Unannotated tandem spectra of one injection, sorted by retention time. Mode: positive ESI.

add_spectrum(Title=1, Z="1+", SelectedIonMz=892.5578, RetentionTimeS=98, masses=np.array([74.0971, 147.1859, 183.1625, 185.1594, 292.2281, 294.2259, 401.2938, 403.2913]), heights=np.array([69, 14, 100, 12, 8, 2, 22, 13]))

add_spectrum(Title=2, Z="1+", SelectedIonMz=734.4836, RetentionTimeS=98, masses=np.array([74.0971, 75.1004, 147.1857, 183.1624, 184.1663, 185.1593, 292.2278, 294.2254, 405.2893]), heights=np.array([100, 3, 12, 50, 3, 50, 2, 4, 2]))

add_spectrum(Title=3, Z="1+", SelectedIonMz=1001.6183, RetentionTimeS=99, masses=np.array([74.0971, 147.1857, 183.1625, 185.1593, 292.2290, 294.2247, 401.2940, 403.2912]), heights=np.array([60, 12, 100, 13, 8, 2, 44, 20]))

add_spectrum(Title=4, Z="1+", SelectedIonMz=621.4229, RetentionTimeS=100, masses=np.array([74.0971, 147.1857, 183.1623, 185.1593]), heights=np.array([100, 10, 53, 13]))

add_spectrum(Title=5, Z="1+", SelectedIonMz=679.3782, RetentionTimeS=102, masses=np.array([74.0971, 81.0473, 96.0785, 132.0552, 134.0525, 147.1853, 183.0921, 183.1624, 185.1588, 205.1438, 241.1210, 243.1168, 250.0736, 350.1855, 352.1830, 562.5257]), heights=np.array([65, 2, 8, 100, 17, 4, 3, 24, 8, 18, 11, 7, 3, 8, 8, 2]))

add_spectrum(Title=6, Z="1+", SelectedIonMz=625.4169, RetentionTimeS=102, masses=np.array([74.0971, 75.1004, 147.1856, 183.1624, 184.1657, 185.1594]), heights=np.array([100, 3, 10, 23, 3, 33]))

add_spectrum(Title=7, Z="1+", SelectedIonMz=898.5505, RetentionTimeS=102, masses=np.array([74.0971, 75.1003, 132.0552, 147.1856, 183.1623, 184.1651, 185.1596, 294.2248, 296.2224, 303.3401, 403.2909, 405.2892, 407.2839, 428.7499, 557.9972, 727.1362, 731.8199]), heights=np.array([100, 6, 5, 23, 82, 7, 67, 6, 4, 3, 17, 21, 5, 3, 3, 4, 3]))

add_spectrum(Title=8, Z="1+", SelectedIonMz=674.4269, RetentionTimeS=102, masses=np.array([74.0971, 147.1857, 183.1623, 185.1595, 221.8608, 221.8824, 292.2289, 401.2957]), heights=np.array([100, 14, 90, 19, 3, 3, 3, 3]))

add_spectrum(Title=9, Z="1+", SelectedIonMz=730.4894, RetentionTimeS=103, masses=np.array([74.0971, 147.1857, 183.1624, 185.1594, 292.2285]), heights=np.array([100, 13, 83, 16, 4]))

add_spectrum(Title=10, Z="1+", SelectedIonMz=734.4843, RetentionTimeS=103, masses=np.array([74.0971, 75.1003, 147.1856, 183.1624, 184.1655, 185.1594, 294.2251, 403.2902]), heights=np.array([100, 3, 15, 52, 3, 49, 4, 3]))

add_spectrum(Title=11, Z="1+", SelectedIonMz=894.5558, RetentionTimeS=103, masses=np.array([74.0971, 147.1858, 183.1624, 184.1654, 185.1594, 292.2290, 294.2249, 401.2943, 403.2916, 405.2903]), heights=np.array([86, 18, 100, 2, 32, 6, 5, 16, 24, 4]))

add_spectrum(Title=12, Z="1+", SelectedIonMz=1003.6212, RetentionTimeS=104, masses=np.array([74.0971, 147.1859, 183.1624, 184.1659, 185.1595, 220.9161, 292.2282, 294.2242, 401.2937, 403.2917, 405.2883, 670.4683]), heights=np.array([67, 14, 100, 3, 27, 4, 6, 6, 24, 31, 4, 2]))

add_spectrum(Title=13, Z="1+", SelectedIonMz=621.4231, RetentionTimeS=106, masses=np.array([74.0971, 147.1857, 183.1624, 185.1594]), heights=np.array([100, 9, 51, 13]))

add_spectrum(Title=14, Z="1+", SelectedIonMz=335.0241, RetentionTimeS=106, masses=np.array([70.0659, 91.0549, 121.0651, 122.0686, 243.9704, 261.9805, 271.0532, 293.9719, 299.0479, 317.0585, 335.0246]), heights=np.array([3, 2, 7, 5, 2, 15, 6, 2, 5, 100, 63]))

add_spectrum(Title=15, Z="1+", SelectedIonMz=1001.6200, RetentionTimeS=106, masses=np.array([74.0971, 147.1855, 183.1625, 185.1596, 253.7392, 292.2276, 294.2265, 303.3358, 344.0412, 401.2940, 403.2919, 639.4036, 696.2421, 707.7906]), heights=np.array([56, 18, 100, 13, 3, 7, 2, 4, 2, 39, 18, 3, 2, 2]))

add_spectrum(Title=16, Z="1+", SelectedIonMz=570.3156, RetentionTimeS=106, masses=np.array([74.0971, 96.0787, 132.0553, 134.0522, 183.1619, 205.1437, 241.1204, 315.0331, 343.0773, 344.0793, 522.8348]), heights=np.array([71, 13, 100, 22, 16, 10, 5, 3, 12, 10, 3]))

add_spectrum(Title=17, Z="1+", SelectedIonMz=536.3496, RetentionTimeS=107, masses=np.array([74.0971, 96.9095, 183.1620, 223.8781, 229.1126, 303.3300, 329.0388, 357.1883]), heights=np.array([100, 5, 7, 5, 6, 10, 5, 5]))

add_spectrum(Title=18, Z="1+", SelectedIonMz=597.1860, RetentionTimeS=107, masses=np.array([74.0969, 307.0580, 325.0662, 327.0822, 343.0771, 353.0613, 371.0724, 569.1879]), heights=np.array([4, 2, 8, 4, 100, 8, 26, 11]))

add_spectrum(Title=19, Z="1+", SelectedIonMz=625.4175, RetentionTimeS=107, masses=np.array([74.0971, 75.1003, 147.1856, 183.1625, 185.1595]), heights=np.array([100, 3, 9, 24, 36]))

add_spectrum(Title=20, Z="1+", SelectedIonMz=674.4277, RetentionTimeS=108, masses=np.array([74.0971, 147.1859, 183.1624, 185.1591, 292.2280, 303.3439]), heights=np.array([100, 14, 74, 14, 3, 3]))

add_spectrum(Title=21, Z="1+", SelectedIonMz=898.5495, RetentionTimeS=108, masses=np.array([74.0971, 75.1008, 147.1857, 183.1625, 184.1663, 185.1593, 186.1635, 197.9356, 198.0496, 294.2248, 346.2328, 401.2939, 403.2914, 405.2892, 407.2848, 830.8039, 882.5547]), heights=np.array([100, 4, 18, 80, 5, 75, 4, 3, 3, 8, 3, 5, 21, 19, 5, 3, 3]))

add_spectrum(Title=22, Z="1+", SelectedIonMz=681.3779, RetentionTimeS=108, masses=np.array([74.0971, 96.0786, 132.0553, 134.0523, 147.1852, 183.1628, 185.1592, 205.1445, 207.1411, 241.1221, 243.1176, 303.3291, 339.3608, 350.1877, 352.1829, 509.9486]), heights=np.array([82, 12, 100, 47, 6, 20, 11, 20, 9, 6, 12, 3, 3, 4, 12, 3]))

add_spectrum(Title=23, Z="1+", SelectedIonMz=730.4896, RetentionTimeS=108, masses=np.array([74.0971, 147.1857, 183.1624, 185.1594, 292.2283, 401.2949]), heights=np.array([100, 13, 85, 16, 4, 2]))

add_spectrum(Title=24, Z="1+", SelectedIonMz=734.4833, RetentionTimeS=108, masses=np.array([74.0971, 75.1003, 147.1857, 183.1624, 184.1660, 185.1594, 294.2252]), heights=np.array([100, 3, 13, 49, 3, 49, 3]))

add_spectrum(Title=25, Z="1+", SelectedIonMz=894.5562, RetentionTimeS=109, masses=np.array([74.0971, 147.1857, 183.1625, 184.1658, 185.1594, 292.2278, 294.2252, 401.2942, 403.2913, 405.2904]), heights=np.array([89, 18, 100, 3, 32, 7, 5, 15, 22, 5]))

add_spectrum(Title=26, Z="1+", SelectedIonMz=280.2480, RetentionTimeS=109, masses=np.array([57.0706, 60.0813, 74.0971, 86.0606, 124.0507, 163.0865, 167.0811, 180.0407, 181.0440, 183.0914, 195.0921, 234.1498, 262.0812]), heights=np.array([9, 2, 100, 3, 2, 5, 3, 10, 8, 2, 11, 2, 4]))

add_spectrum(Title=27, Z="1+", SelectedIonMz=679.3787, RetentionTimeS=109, masses=np.array([74.0971, 96.0787, 103.1056, 132.0553, 134.0522, 147.1861, 183.1623, 184.1656, 185.1592, 205.1440, 207.1414, 223.7939, 241.1208, 243.1189, 350.1869, 352.1840, 398.8117, 424.4600]), heights=np.array([70, 8, 2, 100, 18, 6, 23, 3, 8, 15, 4, 4, 13, 4, 7, 8, 2, 2]))

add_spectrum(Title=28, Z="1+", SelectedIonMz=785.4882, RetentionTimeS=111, masses=np.array([74.0971, 147.1859, 183.1624, 184.1660, 185.1594, 264.0864, 292.2270, 294.2254, 401.2935, 403.2917, 405.2901]), heights=np.array([100, 14, 91, 3, 34, 2, 4, 5, 6, 9, 2]))

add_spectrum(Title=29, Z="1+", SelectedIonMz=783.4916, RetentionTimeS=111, masses=np.array([74.0971, 147.1857, 183.1624, 185.1591, 292.2270, 294.2265, 401.2912, 403.2889]), heights=np.array([83, 15, 100, 15, 8, 2, 9, 7]))

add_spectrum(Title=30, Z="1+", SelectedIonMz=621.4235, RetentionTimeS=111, masses=np.array([74.0971, 147.1857, 183.1624, 185.1594]), heights=np.array([100, 9, 51, 12]))

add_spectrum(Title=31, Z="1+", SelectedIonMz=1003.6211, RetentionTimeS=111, masses=np.array([74.0971, 147.1858, 183.1624, 184.1658, 185.1595, 224.8509, 292.2281, 294.2254, 401.2939, 403.2915, 405.2878]), heights=np.array([67, 20, 100, 2, 26, 3, 6, 5, 28, 33, 5]))

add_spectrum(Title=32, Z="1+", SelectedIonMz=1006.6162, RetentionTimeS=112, masses=np.array([74.0971, 104.8833, 147.1850, 151.8096, 183.1625, 184.1658, 185.1593, 294.2259, 401.2929, 403.2904, 404.2980, 405.2889, 517.5064, 777.3893, 922.4982]), heights=np.array([89, 5, 19, 5, 100, 7, 70, 9, 10, 47, 8, 33, 5, 6, 7]))

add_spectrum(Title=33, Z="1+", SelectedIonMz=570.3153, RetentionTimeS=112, masses=np.array([74.0971, 76.0600, 96.0787, 132.0553, 134.0525, 183.1630, 185.1590, 205.1445, 241.1210, 243.1186, 303.3148, 303.3475]), heights=np.array([68, 3, 12, 100, 22, 7, 3, 11, 6, 4, 3, 4]))

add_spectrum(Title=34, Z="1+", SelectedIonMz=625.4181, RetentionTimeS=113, masses=np.array([74.0971, 75.1004, 147.1857, 183.1625, 185.1594, 186.1632]), heights=np.array([100, 4, 10, 26, 37, 2]))

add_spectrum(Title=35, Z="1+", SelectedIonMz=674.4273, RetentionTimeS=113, masses=np.array([74.0971, 147.1857, 183.1624, 185.1594, 292.2284, 403.2939]), heights=np.array([100, 14, 81, 17, 3, 2]))

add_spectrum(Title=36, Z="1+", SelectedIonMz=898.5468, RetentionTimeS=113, masses=np.array([74.0971, 132.0552, 147.1858, 183.1624, 184.1665, 185.1594, 186.1629, 292.2282, 294.2257, 296.2227, 303.3235, 401.2949, 403.2914, 404.2963, 405.2881, 407.2816, 600.1417, 672.0304]), heights=np.array([100, 3, 22, 80, 6, 82, 4, 4, 8, 4, 8, 4, 25, 3, 19, 5, 2, 3]))

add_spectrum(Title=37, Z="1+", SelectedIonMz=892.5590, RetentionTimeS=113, masses=np.array([74.0971, 147.1858, 183.1625, 185.1593, 292.2282, 294.2249, 401.2943, 403.2914]), heights=np.array([73, 16, 100, 15, 7, 3, 22, 14]))

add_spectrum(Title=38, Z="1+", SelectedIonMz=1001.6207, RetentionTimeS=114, masses=np.array([74.0971, 93.9976, 147.1858, 183.1624, 185.1596, 292.2280, 294.2272, 347.3659, 401.2938, 403.2921, 407.2449, 507.1327, 552.4662]), heights=np.array([55, 2, 16, 100, 14, 7, 3, 3, 40, 19, 2, 2, 2]))

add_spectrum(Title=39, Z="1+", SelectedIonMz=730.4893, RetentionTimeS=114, masses=np.array([74.0971, 147.1857, 183.1624, 185.1594, 292.2282, 401.2935, 403.2915]), heights=np.array([100, 14, 90, 17, 5, 3, 2]))

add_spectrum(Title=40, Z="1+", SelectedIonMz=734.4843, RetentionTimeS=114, masses=np.array([74.0971, 75.1003, 147.1857, 183.1625, 184.1660, 185.1594, 294.2253]), heights=np.array([100, 3, 13, 51, 3, 48, 3]))

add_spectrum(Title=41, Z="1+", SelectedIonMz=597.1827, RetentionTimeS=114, masses=np.array([297.0713, 325.0659, 343.0771, 353.0612, 371.0724, 569.1884]), heights=np.array([2, 3, 100, 18, 5, 13]))

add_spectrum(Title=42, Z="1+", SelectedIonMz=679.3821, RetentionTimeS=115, masses=np.array([74.0971, 96.0788, 132.0552, 134.0522, 147.1853, 183.1624, 185.1591, 205.1445, 207.1415, 241.1209, 243.1183, 350.1855, 352.1840]), heights=np.array([64, 11, 100, 22, 3, 21, 6, 15, 2, 12, 7, 8, 8]))

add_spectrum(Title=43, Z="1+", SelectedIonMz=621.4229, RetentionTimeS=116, masses=np.array([74.0970, 147.1857, 183.1623, 185.1593]), heights=np.array([100, 9, 51, 12]))

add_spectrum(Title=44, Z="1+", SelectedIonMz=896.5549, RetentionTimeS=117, masses=np.array([74.0970, 75.1002, 147.1857, 183.1623, 184.1653, 185.1592, 292.2284, 294.2245, 401.2941, 403.2908, 405.2889]), heights=np.array([97, 2, 21, 100, 4, 57, 4, 8, 10, 25, 13]))

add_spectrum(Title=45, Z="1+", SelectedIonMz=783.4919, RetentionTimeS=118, masses=np.array([74.0971, 147.1858, 183.1625, 185.1596, 249.9532, 292.2278, 294.2248, 317.7344, 401.2963, 403.2905]), heights=np.array([96, 16, 100, 18, 2, 10, 5, 2, 11, 7]))

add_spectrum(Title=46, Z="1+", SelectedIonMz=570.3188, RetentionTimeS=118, masses=np.array([74.0971, 96.0784, 132.0553, 134.0524, 148.9154, 183.1622, 205.1438, 207.1421, 243.1189, 268.7272, 303.3216, 344.9047]), heights=np.array([77, 12, 100, 25, 3, 11, 11, 3, 4, 3, 4, 3]))

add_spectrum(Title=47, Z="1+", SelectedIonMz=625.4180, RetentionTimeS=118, masses=np.array([74.0971, 75.1002, 147.1858, 183.1624, 185.1595, 303.3275]), heights=np.array([100, 3, 11, 27, 38, 3]))

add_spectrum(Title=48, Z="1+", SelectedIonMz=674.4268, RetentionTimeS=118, masses=np.array([74.0971, 147.1855, 183.1625, 185.1598, 292.2278]), heights=np.array([100, 14, 87, 15, 3]))

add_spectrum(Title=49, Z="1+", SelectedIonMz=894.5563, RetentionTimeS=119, masses=np.array([74.0971, 147.1857, 183.1624, 184.1657, 185.1595, 217.7765, 292.2280, 294.2249, 401.2940, 403.2915, 405.2891]), heights=np.array([83, 17, 100, 3, 31, 5, 6, 5, 15, 20, 3]))

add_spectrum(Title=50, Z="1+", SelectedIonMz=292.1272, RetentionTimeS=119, masses=np.array([53.9711, 57.0706, 70.0655, 74.0971, 93.9672, 105.0704, 109.0371, 130.0650, 160.0498, 161.0538, 178.0678, 178.0836, 183.8058, 221.8453, 264.1500, 274.0968, 292.1254]), heights=np.array([2, 3, 2, 81, 2, 15, 7, 2, 2, 4, 2, 10, 2, 4, 11, 2, 100]))

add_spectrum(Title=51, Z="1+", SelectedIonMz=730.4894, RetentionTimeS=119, masses=np.array([74.0971, 147.1858, 183.1625, 185.1595, 292.2285, 294.2242, 401.2944, 403.2915]), heights=np.array([100, 13, 87, 18, 5, 2, 3, 3]))

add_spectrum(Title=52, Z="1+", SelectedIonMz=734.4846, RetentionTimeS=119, masses=np.array([74.0971, 75.1004, 147.1857, 183.1625, 184.1662, 185.1594, 294.2256]), heights=np.array([100, 3, 14, 51, 3, 46, 3]))

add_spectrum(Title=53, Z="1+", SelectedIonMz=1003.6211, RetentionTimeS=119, masses=np.array([74.0971, 147.1859, 183.1625, 184.1660, 185.1596, 292.2278, 294.2241, 401.2951, 403.2917, 405.2897]), heights=np.array([62, 14, 100, 3, 29, 7, 4, 28, 40, 3]))

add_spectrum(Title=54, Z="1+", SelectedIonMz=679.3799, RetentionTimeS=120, masses=np.array([74.0971, 96.0791, 132.0552, 134.0525, 147.1857, 183.1628, 184.1652, 185.1591, 205.1441, 221.1247, 241.1208, 243.1187, 350.1865, 352.1844]), heights=np.array([67, 8, 100, 18, 6, 19, 3, 8, 15, 4, 12, 8, 8, 8]))

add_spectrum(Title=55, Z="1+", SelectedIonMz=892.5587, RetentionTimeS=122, masses=np.array([74.0971, 147.1857, 183.1624, 185.1594, 292.2283, 294.2253, 401.2941, 403.2910]), heights=np.array([70, 13, 100, 13, 8, 2, 22, 12]))

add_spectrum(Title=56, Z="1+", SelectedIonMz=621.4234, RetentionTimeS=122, masses=np.array([74.0971, 147.1858, 183.1625, 185.1594]), heights=np.array([100, 10, 51, 13]))

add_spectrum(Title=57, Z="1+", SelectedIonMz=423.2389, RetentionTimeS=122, masses=np.array([57.0705, 74.0972, 98.0623, 196.8622, 221.0384, 221.1589, 221.1799, 274.7636, 298.1295]), heights=np.array([12, 100, 6, 7, 7, 11, 7, 6, 6]))

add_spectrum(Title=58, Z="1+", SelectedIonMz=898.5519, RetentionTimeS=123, masses=np.array([65.9911, 74.0971, 75.1006, 141.9038, 147.1854, 183.1625, 184.1657, 185.1593, 186.1633, 224.0524, 294.2263, 296.2232, 401.2938, 403.2877, 405.2857, 437.7464, 537.2106, 621.0963]), heights=np.array([2, 100, 4, 3, 19, 69, 5, 70, 3, 4, 7, 3, 3, 18, 20, 3, 3, 3]))

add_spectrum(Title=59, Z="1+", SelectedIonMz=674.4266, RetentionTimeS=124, masses=np.array([74.0971, 147.1858, 183.1625, 185.1596, 292.2286, 294.2248, 303.3198]), heights=np.array([100, 11, 83, 20, 3, 2, 4]))

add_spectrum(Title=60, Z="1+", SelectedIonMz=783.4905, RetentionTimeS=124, masses=np.array([74.0971, 106.0086, 147.1856, 183.1346, 183.1625, 184.1658, 185.1597, 292.2282, 294.2263, 401.2943, 403.2893]), heights=np.array([89, 2, 18, 3, 100, 2, 14, 7, 3, 10, 7]))

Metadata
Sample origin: Bacillus subtilis
Treatment: sulfadimethoxine
Title: ChemProp2-Xenobiotic Metabolism
Keywords: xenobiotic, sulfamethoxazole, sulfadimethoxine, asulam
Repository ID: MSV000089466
